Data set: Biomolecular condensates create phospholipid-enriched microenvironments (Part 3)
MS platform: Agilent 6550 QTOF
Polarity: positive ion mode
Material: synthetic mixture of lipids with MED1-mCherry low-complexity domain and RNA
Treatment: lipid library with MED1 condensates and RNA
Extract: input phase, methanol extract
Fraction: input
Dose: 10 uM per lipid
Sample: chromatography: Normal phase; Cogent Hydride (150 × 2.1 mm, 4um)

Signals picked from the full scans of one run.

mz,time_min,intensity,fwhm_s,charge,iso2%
346.010,2.07,1.5e4,40,-,-
251.199,2.07,1.2e4,18,-,-
191.101,2.07,1.1e4,10,-,-
360.274,2.07,1.0e4,28,-,-
397.368,2.07,9.2e3,35,-,-
230.175,2.08,3.1e4,32,-,-
934.640,2.08,1.9e4,43,1,-
536.416,2.08,1.6e4,17,-,-
585.430,2.08,1.4e4,40,-,-
367.991,2.08,1.3e4,36,-,-
114.091,2.08,1.1e4,16,-,-
170.083,2.08,1.1e4,14,-,-
604.472,2.08,8.8e3,31,-,-
808.622,2.08,8.5e3,30,-,-
368.254,2.10,2.7e4,70,1,-
341.304,2.10,2.3e4,60,-,-
267.229,2.10,1.5e4,38,-,-
176.091,2.13,2.5e4,16,-,-
166.096,2.13,1.2e4,7,-,-
239.126,2.13,9.6e3,9,-,-
344.209,2.13,7.7e3,13,-,-
275.048,2.15,1.5e4,29,-,-
600.468,2.15,1.5e4,25,-,-
287.125,2.15,1.3e4,15,-,-
732.547,2.15,1.0e4,12,-,-
288.218,2.15,7.4e3,21,-,-
728.588,2.17,1.6e4,21,-,-
241.143,2.17,9.9e3,15,-,-
205.085,2.17,8.3e3,27,-,-
413.360,2.17,7.0e3,10,-,-
904.693,2.18,3.0e4,19,1,-
610.123,2.18,1.6e4,4,-,-
202.107,2.18,1.2e4,15,-,-
191.091,2.18,1.0e4,13,-,-
113.035,2.18,9.5e3,10,-,-
411.384,2.18,8.1e3,26,-,-
686.541,2.18,7.7e3,11,-,-
329.261,2.20,1.0e4,14,-,-
700.557,2.20,8.4e3,13,-,-
384.347,2.20,7.1e3,21,-,-
